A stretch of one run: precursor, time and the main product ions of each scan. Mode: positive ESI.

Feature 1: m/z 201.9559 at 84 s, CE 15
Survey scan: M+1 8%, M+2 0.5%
Peak m/z	height
190.0327	55
189.1193	50
185.1661	59
144.8852	41
143.9179	100
142.9450	40
120.9545	84
117.9274	68
99.9338	50
99.0209	43
88.9137	43
85.0650	48
81.0015	57
73.0358	68

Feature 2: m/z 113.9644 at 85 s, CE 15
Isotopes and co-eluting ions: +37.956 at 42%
Peak m/z	height
113.9615	22
70.1285	100

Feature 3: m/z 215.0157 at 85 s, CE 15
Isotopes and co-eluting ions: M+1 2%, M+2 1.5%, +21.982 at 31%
Peak m/z	height
202.0799	21
174.8538	18
157.8896	39
155.8564	24
154.9029	12
150.9131	21
136.9324	37
134.9543	20
132.9056	33
127.9052	16
118.9215	100
113.9773	15
112.9015	20
68.9424	19

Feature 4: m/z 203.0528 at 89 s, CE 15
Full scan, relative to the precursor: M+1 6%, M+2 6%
Peak m/z	height
199.9901	29
167.9927	31
167.9190	45
145.9129	36
144.9420	57
142.9105	33
127.8857	24
125.0787	24
84.9574	29
71.9283	52
69.9520	100
67.9371	34

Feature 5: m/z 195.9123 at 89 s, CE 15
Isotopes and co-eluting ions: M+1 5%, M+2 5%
Peak m/z	height
192.8696	9
157.8754	8
156.9626	21
138.9689	18
138.9491	7
130.9012	7
122.9188	9
118.9225	100
116.9310	9
115.9687	17
110.9776	10
102.9469	7

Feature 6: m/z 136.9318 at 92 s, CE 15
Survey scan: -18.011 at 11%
Peak m/z	height
119.8392	33
119.0386	35
119.0322	72
113.9832	44
96.9633	45
96.9598	45
88.0965	51
87.0192	35
80.9234	100
74.9533	47
72.9747	33

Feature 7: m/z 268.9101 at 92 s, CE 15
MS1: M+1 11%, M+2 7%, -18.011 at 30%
Peak m/z	height
234.9987	48
223.9457	28
210.8821	76
210.8730	43
207.9913	24
193.8925	31
187.8710	24
167.9162	28
153.8667	23
137.9898	27
137.0644	23
136.0617	100
113.9394	28
98.9777	31

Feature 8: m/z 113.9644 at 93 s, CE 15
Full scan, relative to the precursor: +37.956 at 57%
Peak m/z	height
102.5160	100

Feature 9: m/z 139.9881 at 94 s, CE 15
Peak m/z	height
114.0483	55
113.9951	38
100.9562	100
98.9590	43
96.9723	52

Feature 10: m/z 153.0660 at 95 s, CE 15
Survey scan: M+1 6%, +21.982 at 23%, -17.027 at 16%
Peak m/z	height
153.0659	85
146.0528	40
145.8943	68
139.0466	42
136.0413	100
126.0502	92
118.9218	40
109.9622	31
109.0467	70
99.0387	33
92.0497	52
72.9389	76
65.0770	58
57.9644	60

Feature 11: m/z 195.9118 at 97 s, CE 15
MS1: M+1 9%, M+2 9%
Peak m/z	height
177.0313	32
162.9561	20
156.8938	25
139.9639	19
136.9317	100
120.9549	50
118.9213	88
112.9572	46

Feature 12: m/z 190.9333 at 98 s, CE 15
Peak m/z	height
156.0105	94
152.9090	71
150.9136	57
148.9170	89
146.0582	83
145.8971	54
135.0454	66
133.9772	51
132.9041	100
118.9194	57
116.9097	54
108.9624	89
97.9339	86
72.9364	60

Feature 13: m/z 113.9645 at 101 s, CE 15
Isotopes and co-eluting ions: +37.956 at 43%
Peak m/z	height
97.6579	100
78.9306	33
64.7825	71

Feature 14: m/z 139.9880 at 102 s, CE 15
Peak m/z	height
100.9577	90
99.9656	100
98.9596	71

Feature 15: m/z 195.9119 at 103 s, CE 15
Peak m/z	height
170.0441	76
165.8935	98
137.9094	54
136.0507	65
135.0424	98
134.0641	46
129.9925	61
122.9528	46
120.1444	78
118.8649	100
114.9836	52
111.0460	65
102.0143	76
92.8694	61

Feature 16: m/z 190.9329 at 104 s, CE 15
Peak m/z	height
186.1070	38
153.1118	29
150.9142	100
148.9945	47
140.1161	24
135.0478	54
132.0130	24
125.8448	28
121.9600	25
118.0682	34
110.9269	24
107.0522	46
90.9048	41
81.1071	35

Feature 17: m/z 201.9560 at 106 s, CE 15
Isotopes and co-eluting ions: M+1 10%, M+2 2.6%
Peak m/z	height
186.9846	76
178.0972	46
159.0965	52
154.1004	49
151.8946	60
131.0675	55
130.9037	43
126.9691	100
121.0627	61
106.9632	52
103.0120	70
96.9616	60

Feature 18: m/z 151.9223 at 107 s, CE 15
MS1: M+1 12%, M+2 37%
Peak m/z	height
137.1312	36
113.9644	100
110.9758	56
72.9390	100

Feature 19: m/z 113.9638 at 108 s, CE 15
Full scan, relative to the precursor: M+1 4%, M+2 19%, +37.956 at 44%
Peak m/z	height
90.1038	52
70.0823	27
67.9959	100
65.9096	39

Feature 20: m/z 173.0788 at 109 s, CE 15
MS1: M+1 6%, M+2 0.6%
Peak m/z	height
156.9623	72
134.8910	58
116.9310	52
112.9550	64
100.9328	94
86.9524	100
72.9383	70
72.0971	45

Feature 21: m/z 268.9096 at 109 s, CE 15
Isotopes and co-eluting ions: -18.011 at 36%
Peak m/z	height
232.8802	88
210.8800	100
209.8710	54
198.9972	61
193.1370	56
187.9575	61
150.9138	63
143.9501	84
139.8690	56
136.0627	53
132.9030	54
112.9687	53
109.0333	74
100.0241	68

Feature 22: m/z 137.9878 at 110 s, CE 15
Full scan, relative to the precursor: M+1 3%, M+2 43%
Peak m/z	height
116.0511	21
98.9624	100

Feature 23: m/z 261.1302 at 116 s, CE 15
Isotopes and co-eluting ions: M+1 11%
Peak m/z	height
261.1315	100
194.8783	5
182.8071	5
157.0349	5
153.0035	4
151.9210	5
133.9136	4
133.8363	5
129.9714	5
127.9932	12
116.9639	5
112.9715	6
102.9501	4
100.0046	5

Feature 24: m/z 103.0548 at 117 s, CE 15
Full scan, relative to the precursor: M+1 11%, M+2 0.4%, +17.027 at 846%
Peak m/z	height
103.0560	100
76.8216	32
59.1779	73

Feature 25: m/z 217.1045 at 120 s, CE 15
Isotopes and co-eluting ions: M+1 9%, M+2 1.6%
Peak m/z	height
217.1053	100
191.0348	11
184.0954	10
174.1007	9
165.0702	6
156.1823	8
155.1617	7
148.0725	6
143.0399	9
142.9946	6
132.0462	9
118.9239	8
68.0523	7
56.0075	10

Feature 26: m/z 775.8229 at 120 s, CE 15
Peak m/z	height
766.8119	74
739.9738	49
736.9669	100
736.3024	44
735.3000	45
734.4485	50
722.1398	55
690.6381	44
609.9321	48
561.2416	48
241.1870	56
231.1229	95
202.0845	47
110.0703	79

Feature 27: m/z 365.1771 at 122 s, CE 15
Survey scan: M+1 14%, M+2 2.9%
Peak m/z	height
365.1773	100
348.2175	7
302.9466	6
289.8386	7
269.8456	10
231.0601	7
217.0617	6
208.0088	6
191.0475	6
187.1228	6
154.0356	10
147.0914	5
140.0835	7
130.0654	6

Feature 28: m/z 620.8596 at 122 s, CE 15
Peak m/z	height
613.0423	39
612.6310	35
609.7946	72
594.2640	31
588.9511	29
584.0957	28
580.3355	29
530.9444	36
509.2425	33
463.2571	40
159.0770	33
130.0536	29
129.1046	28
84.0819	100

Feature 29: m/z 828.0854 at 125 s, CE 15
Peak m/z	height
828.0811	100
822.4163	31
819.9190	22
810.7424	38
776.4170	35
773.6434	30
769.8843	31
758.8027	22
745.9738	22
714.7389	21
712.0413	24
226.1190	24
129.1010	30
84.0808	40

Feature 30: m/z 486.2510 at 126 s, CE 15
Peak m/z	height
452.1501	46
342.0244	45
336.9881	47
315.1583	44
312.1534	45
299.0948	100
295.1743	53
283.1444	52
263.1719	45
257.8507	49
233.0614	45
201.1129	45
141.0616	55
84.0827	67

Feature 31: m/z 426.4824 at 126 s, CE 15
Peak m/z	height
409.0467	58
341.1388	54
271.2776	68
253.0910	46
243.0573	55
243.0403	61
240.0072	100
237.9910	45
221.0760	53
212.0119	55
168.0827	54
164.0897	54
159.0889	53
150.0770	61

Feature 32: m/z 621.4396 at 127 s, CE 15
Peak m/z	height
618.5581	100
603.9745	55
585.5854	72
456.1939	52
455.8567	48
445.7757	51
398.2618	48
375.3687	59
326.0432	53
323.1728	53
221.0869	61
221.0582	49
110.0714	69
86.0978	49

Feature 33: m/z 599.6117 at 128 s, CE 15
Peak m/z	height
515.2285	45
498.2160	42
474.4941	59
445.2556	94
445.2472	62
428.2233	59
199.0672	45
171.0746	100
158.0938	41
129.1028	75
120.0812	91
85.0397	42
84.0797	44
72.0810	41

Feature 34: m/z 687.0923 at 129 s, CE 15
Peak m/z	height
687.0920	65
682.3528	100
677.2881	45
662.5645	51
643.8240	70
633.0748	59
625.5712	44
623.5746	45
195.0889	46
130.0511	81
129.1034	78
102.0541	44
86.0966	69
84.0807	55

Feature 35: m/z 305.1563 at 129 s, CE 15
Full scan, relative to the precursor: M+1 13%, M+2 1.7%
Peak m/z	height
305.1570	100
209.8750	2
120.0459	1

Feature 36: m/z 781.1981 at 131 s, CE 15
Peak m/z	height
765.7040	100
765.3184	44
755.0996	46
748.0952	54
747.7034	54
739.1310	44
724.6517	59
706.1787	50
701.1785	76
677.2809	55
568.7565	42
279.0936	63
120.0523	42
62.9824	41

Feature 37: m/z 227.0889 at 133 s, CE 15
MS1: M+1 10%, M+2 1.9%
Peak m/z	height
190.8539	36
181.0514	59
172.0886	31
169.0762	31
169.0141	42
167.9161	100
166.0673	38
150.9185	62
150.9127	36
149.9078	53
146.9391	34
135.0574	30
132.9049	95
98.9599	31

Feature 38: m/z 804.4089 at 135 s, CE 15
Peak m/z	height
792.3633	66
765.7037	84
764.2459	69
745.9971	65
693.8102	72
684.2242	78
645.8412	82
613.7338	59
611.5117	59
557.1061	74
505.0421	78
468.2020	97
410.0363	64
282.1276	100

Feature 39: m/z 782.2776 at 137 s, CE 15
Peak m/z	height
782.2837	100
775.7751	63
766.3646	25
753.9766	33
740.2935	23
737.7591	25
695.3451	56
584.2186	26
569.2822	37
555.8955	24
539.1843	21
331.8362	22
241.0859	35
159.0765	32

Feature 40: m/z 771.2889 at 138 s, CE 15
Peak m/z	height
766.1150	56
753.5074	58
747.9178	35
741.1971	41
718.3332	64
718.3196	54
691.3478	100
685.9171	49
658.6557	51
512.6503	38
506.4252	37
484.1995	37
396.9249	44
136.0753	44

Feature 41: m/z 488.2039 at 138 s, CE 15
Peak m/z	height
482.2043	60
450.7754	46
437.4991	72
411.1790	60
396.8048	83
383.6797	56
379.0537	66
337.9913	76
228.2031	60
194.0972	45
187.1443	46
164.0872	100
134.9872	52
129.1010	58

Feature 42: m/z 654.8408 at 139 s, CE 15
Peak m/z	height
587.4920	48
574.4547	55
569.8010	70
563.3090	64
484.1549	81
457.1831	44
411.7466	51
402.0460	44
231.0475	66
220.1099	43
219.1479	45
194.1252	48
160.0368	100
84.0812	49

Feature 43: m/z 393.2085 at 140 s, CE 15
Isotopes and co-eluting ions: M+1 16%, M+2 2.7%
Peak m/z	height
393.2085	100

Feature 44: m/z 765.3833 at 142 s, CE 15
Peak m/z	height
748.8842	37
744.3506	43
734.8646	41
729.8890	45
728.6140	100
721.8790	75
700.4760	50
700.1030	69
698.2920	37
693.0966	51
682.3515	44
494.0421	44
274.1335	46
240.1719	49

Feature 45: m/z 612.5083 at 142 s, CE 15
Peak m/z	height
582.8075	68
573.8079	59
551.2834	88
545.0298	71
512.2307	86
490.0539	88
416.1019	58
413.2549	59
313.1948	74
260.0996	57
136.0388	100
130.0538	71
120.0816	88
84.0808	80

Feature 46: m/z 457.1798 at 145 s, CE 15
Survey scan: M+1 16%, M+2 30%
Peak m/z	height
457.1798	100
422.2064	2
421.2047	10

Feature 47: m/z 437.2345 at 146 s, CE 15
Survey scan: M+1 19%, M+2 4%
Peak m/z	height
437.2347	100

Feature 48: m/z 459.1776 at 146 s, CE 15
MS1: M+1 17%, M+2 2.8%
Peak m/z	height
459.1778	100
444.5378	1
423.2159	2
422.2042	2
421.2056	5
421.1960	2
352.1306	1
342.1932	1
329.1629	1
313.9277	1
289.1273	1
276.8169	1
195.0628	1
159.0740	1

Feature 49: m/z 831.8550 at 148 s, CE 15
Peak m/z	height
831.8482	100
794.2758	23
793.7766	20
793.7449	21
793.2825	99
793.2639	73
791.2687	19
776.7919	23
770.9290	18
695.7211	39
679.7272	28
563.6606	20
536.9553	22
118.0870	22

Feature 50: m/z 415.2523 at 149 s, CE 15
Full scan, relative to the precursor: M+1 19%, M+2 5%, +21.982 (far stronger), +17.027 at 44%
Peak m/z	height
341.6530	44
332.9342	60
279.1025	43
266.3358	36
253.9125	100
251.9431	43
243.1050	36
241.0749	51
239.0583	41
194.1148	44
174.8977	37
160.0800	51
127.9906	38
70.0672	65

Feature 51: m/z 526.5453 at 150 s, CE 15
Peak m/z	height
511.5045	65
502.1911	60
497.4016	85
446.1725	81
433.7751	57
431.5249	78
397.0216	57
355.3478	67
355.1265	94
298.8905	74
245.1880	79
241.0206	71
173.0900	65
84.0833	100

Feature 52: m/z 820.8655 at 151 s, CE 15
Peak m/z	height
820.8569	43
812.3542	100
810.9093	56
805.0240	50
767.9152	45
698.7150	39
697.7941	32
623.7056	30
607.7744	31
352.1375	63
292.7510	34
274.1364	30
226.1199	54
115.0512	30

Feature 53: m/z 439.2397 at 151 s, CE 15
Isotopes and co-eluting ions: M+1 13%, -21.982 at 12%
Peak m/z	height
341.1537	100
323.1021	52
298.7548	70
297.8920	49
292.9205	45
274.9092	39
232.8027	58
222.0556	44
222.0066	39
216.0647	42
213.0113	38
190.8823	49
190.8522	63
91.0526	44

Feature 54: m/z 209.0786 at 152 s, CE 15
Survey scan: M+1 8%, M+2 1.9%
Peak m/z	height
209.0772	86
189.9810	49
177.9650	37
174.9294	41
170.0584	28
160.1572	30
152.9024	25
151.1144	33
149.9081	74
132.9057	100
122.9746	26
89.0508	30
76.0792	27
52.9377	30

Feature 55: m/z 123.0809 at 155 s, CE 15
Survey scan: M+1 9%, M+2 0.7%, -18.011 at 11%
Peak m/z	height
123.0802	100
94.0747	31
93.0717	30
70.2696	23

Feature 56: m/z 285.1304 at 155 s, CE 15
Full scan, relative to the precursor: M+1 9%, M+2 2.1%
Peak m/z	height
285.1325	100
228.8937	11
209.8711	24
198.8940	18
188.8601	15
178.0083	17
175.9926	12
174.9928	11
173.9796	15
172.9891	25
168.9155	15
136.9307	8
120.9959	9
72.9364	9

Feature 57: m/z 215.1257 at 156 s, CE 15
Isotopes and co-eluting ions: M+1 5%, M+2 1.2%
Peak m/z	height
175.0543	62
174.9773	23
173.1083	23
155.9399	28
144.0418	53
138.9894	23
136.9310	68
134.9872	26
129.8794	29
118.9196	100
113.9873	31
97.9679	26

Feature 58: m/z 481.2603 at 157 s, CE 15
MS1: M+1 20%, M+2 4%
Peak m/z	height
481.2604	100

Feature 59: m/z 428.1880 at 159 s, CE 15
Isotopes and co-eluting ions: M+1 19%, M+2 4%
Peak m/z	height
390.1882	68
352.1168	56
350.0485	82
348.1647	54
248.1217	78
241.1290	68
236.9662	100
220.9370	56
200.2516	60
164.0978	66
156.0764	56
120.0834	54
110.0701	62
91.0536	66

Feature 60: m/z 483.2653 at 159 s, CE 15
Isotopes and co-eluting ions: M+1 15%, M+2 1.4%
Peak m/z	height
463.2496	40
450.9612	33
422.7885	40
407.7887	40
384.2582	50
362.4294	59
352.8558	46
327.0780	46
285.9268	40
274.8461	39
251.8962	100
250.9776	41
180.0772	47
136.0587	67

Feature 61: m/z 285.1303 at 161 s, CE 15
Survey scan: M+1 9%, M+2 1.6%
Peak m/z	height
285.1329	45
259.2805	21
254.9614	33
242.9242	25
238.7694	18
230.0976	23
229.8701	22
222.7854	21
210.8810	22
209.8748	100
205.1352	18
177.0614	23
133.8395	22
70.0976	43

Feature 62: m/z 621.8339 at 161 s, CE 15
Peak m/z	height
621.8317	68
620.0750	22
585.2092	100
583.2012	16
582.7065	23
582.2050	26
537.6757	19
465.1519	18
440.1727	15
425.1541	15
226.1170	15
136.0772	22
130.1072	16
84.0812	32

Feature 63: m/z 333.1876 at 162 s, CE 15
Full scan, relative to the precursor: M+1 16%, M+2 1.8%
Peak m/z	height
333.1876	100
290.8500	5
272.7845	3
255.8627	6
243.8105	4
232.8231	5
231.8349	5
227.8110	7
217.8363	4
184.9829	6
175.0058	4
168.1001	5
158.0209	4
132.9971	3

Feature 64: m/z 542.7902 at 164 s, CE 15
Peak m/z	height
541.2596	75
497.6989	57
427.7431	47
416.1837	51
412.2058	58
374.0826	100
337.9712	47
323.0902	74
322.3675	53
312.1031	55
311.7868	58
308.7349	100
272.7903	74
164.9211	55

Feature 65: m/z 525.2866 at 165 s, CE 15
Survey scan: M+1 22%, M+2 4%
Peak m/z	height
525.2864	100

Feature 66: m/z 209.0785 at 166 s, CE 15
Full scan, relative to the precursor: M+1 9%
Peak m/z	height
209.0799	45
189.0163	35
185.0500	33
167.0394	46
149.9075	100
148.0751	41
145.0702	48
139.9637	40
138.9647	44
133.1045	59
132.9043	63
124.9846	49
116.9475	37
97.9693	30

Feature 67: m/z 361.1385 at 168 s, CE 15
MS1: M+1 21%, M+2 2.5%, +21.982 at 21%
Peak m/z	height
301.1094	29
289.0330	27
273.1252	100
264.9977	29
255.1091	30
248.8842	25
245.9586	31
228.0938	55
227.1183	25
199.0867	33
184.1037	61
180.9954	25
179.0424	25
112.0214	25

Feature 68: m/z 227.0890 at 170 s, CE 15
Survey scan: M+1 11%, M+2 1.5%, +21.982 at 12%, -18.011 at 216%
Peak m/z	height
216.2092	26
212.0365	25
186.9965	26
186.0685	80
183.9256	100
177.0546	34
167.9212	96
144.0439	25
144.0279	22
132.9043	32
131.1651	37
117.0930	22
115.9814	40
90.9043	31

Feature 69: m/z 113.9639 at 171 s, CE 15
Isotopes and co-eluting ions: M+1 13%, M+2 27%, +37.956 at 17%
Peak m/z	height
105.9443	58
74.0418	100

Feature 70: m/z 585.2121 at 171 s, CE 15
Peak m/z	height
585.2153	100
550.2031	82
513.1249	43
472.3074	92
470.3214	66
427.1729	74
357.0910	66
346.1263	47
345.7074	62
344.7738	84
322.9318	57
274.7987	49
152.0567	64
120.0808	43

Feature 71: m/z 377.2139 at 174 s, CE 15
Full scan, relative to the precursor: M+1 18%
Peak m/z	height
377.2126	100
362.6771	5
354.9867	4
350.8481	4
349.0110	4
316.0706	3
307.1111	4
277.2463	6
237.8114	3
210.0453	4
158.1551	3
137.9982	4
117.1345	4
51.0463	5

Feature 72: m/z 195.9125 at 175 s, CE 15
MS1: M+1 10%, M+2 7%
Peak m/z	height
175.9461	78
165.0193	57
156.9623	45
140.9529	32
135.0468	100
133.9079	29
124.8965	40
120.9517	35
115.0535	40
114.0673	34
113.9647	26
79.0564	65
72.9358	63

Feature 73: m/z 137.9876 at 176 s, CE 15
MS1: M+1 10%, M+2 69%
Peak m/z	height
98.9612	100

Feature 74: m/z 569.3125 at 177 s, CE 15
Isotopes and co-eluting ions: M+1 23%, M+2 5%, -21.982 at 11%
Peak m/z	height
569.3119	100

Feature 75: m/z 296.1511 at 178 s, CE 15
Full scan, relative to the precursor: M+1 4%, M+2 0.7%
Peak m/z	height
247.8881	33
227.9529	32
224.8650	33
218.8183	86
218.0835	49
215.8367	40
209.9435	42
209.8743	100
192.8729	32
165.1056	33
150.9095	74
146.0764	65
142.0762	39
70.0656	32

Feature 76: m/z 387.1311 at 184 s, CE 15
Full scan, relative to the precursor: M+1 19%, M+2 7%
Peak m/z	height
333.9028	90
330.8000	63
313.8229	80
304.7950	49
293.3664	100
286.8885	59
271.9995	56
267.8081	63
250.9017	59
250.8152	54
246.9749	93
235.1059	93
231.8499	73
202.8955	95

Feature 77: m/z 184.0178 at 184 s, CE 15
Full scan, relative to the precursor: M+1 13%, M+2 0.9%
Peak m/z	height
165.0257	100
150.0873	70
129.8963	70
99.9607	81
88.0248	93

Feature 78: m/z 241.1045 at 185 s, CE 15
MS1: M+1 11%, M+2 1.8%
Peak m/z	height
219.9758	98
217.2002	68
198.9415	91
197.0504	61
181.0199	77
170.9208	68
160.9355	74
160.8977	84
142.0605	79
131.9473	61
123.9151	100
120.0909	75
109.1466	93
82.0890	61

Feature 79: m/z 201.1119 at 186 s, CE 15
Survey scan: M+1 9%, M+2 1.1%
Peak m/z	height
188.1039	38
188.0935	27
141.9341	31
132.9039	29
121.9510	100
117.9328	44
116.9350	21
116.9319	56
89.9400	34
54.9319	35

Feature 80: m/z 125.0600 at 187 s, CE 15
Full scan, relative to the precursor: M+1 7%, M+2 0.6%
Peak m/z	height
98.0325	100
84.9619	97

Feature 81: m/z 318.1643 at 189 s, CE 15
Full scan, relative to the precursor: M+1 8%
Peak m/z	height
309.9341	60
309.1640	98
305.8275	53
303.9985	84
277.0780	100
242.7591	60
226.0496	77
225.0231	87
215.8294	53
209.8962	79
201.8887	74
176.1175	95
130.0809	53
113.0757	58

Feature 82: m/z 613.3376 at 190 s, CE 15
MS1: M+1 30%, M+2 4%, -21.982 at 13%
Peak m/z	height
613.3382	100

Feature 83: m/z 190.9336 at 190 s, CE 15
Peak m/z	height
180.8465	22
165.0680	40
154.0631	38
152.9045	50
150.9174	37
150.1076	18
144.9693	76
136.9752	48
135.0421	21
132.9050	30
120.0810	33
116.9298	20
115.9464	22
107.0483	100

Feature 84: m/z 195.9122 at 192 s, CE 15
Peak m/z	height
184.1831	71
179.1049	39
152.0750	42
113.9620	31
109.1037	31
105.0721	52
89.9390	100
85.9478	38
72.9364	29
67.9343	33
55.9337	33

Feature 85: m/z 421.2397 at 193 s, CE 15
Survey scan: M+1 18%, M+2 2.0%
Peak m/z	height
421.2370	100
375.0637	10
344.1570	10
331.2692	8
329.1365	8
319.7854	10
289.0764	8
272.0813	12
271.0900	11
247.1090	13
197.0952	10
168.9940	8
113.9418	16
110.0711	12

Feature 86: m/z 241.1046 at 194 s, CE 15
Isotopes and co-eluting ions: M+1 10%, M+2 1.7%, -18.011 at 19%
Peak m/z	height
220.8210	59
199.7902	69
192.1209	72
177.9931	100
170.8446	79
139.0062	57
137.9350	100
136.8720	95
132.9980	77
132.1582	61
102.0297	54
82.9067	80
67.0538	59
61.0045	66

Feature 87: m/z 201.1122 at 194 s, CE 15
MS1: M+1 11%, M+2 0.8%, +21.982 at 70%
Peak m/z	height
196.2444	37
194.0039	100
186.0503	70
182.0977	88
176.0642	79
157.8891	70
143.0713	40
141.1618	98
134.1765	56
125.0600	35
117.9304	42
116.9306	44
114.9589	35
94.0994	79

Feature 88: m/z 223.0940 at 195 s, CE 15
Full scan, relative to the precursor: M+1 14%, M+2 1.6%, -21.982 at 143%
Peak m/z	height
193.0002	49
167.0337	51
166.0437	60
156.8935	68
153.9105	49
150.9104	83
149.9117	45
136.9311	55
133.9127	53
133.0587	45
132.9037	100
120.0800	62
118.9220	68
105.0695	58

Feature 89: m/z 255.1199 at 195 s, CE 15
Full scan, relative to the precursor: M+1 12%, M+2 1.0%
Peak m/z	height
236.0533	55
204.0387	80
181.0175	61
180.9248	61
171.8537	68
159.9935	76
158.9191	82
157.1062	65
151.9241	82
150.9147	76
148.9671	57
139.8628	100
128.0603	55
74.0972	65

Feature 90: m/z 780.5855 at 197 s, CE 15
Peak m/z	height
780.5942	100
780.5794	70
777.7778	31
776.9835	37
769.2273	26
763.3584	26
753.7537	28
728.7688	38
670.7989	36
652.0256	34
460.2680	29
363.0822	28
282.9468	30
88.0390	32

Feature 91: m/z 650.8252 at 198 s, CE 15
Peak m/z	height
621.0842	67
606.0063	76
589.2833	58
582.4770	68
572.6194	61
550.6635	67
542.0081	89
536.2567	61
521.9615	79
459.2500	81
391.0430	99
366.8393	100
251.0176	85
84.0817	69

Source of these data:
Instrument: Waters SYNAPT G2-S
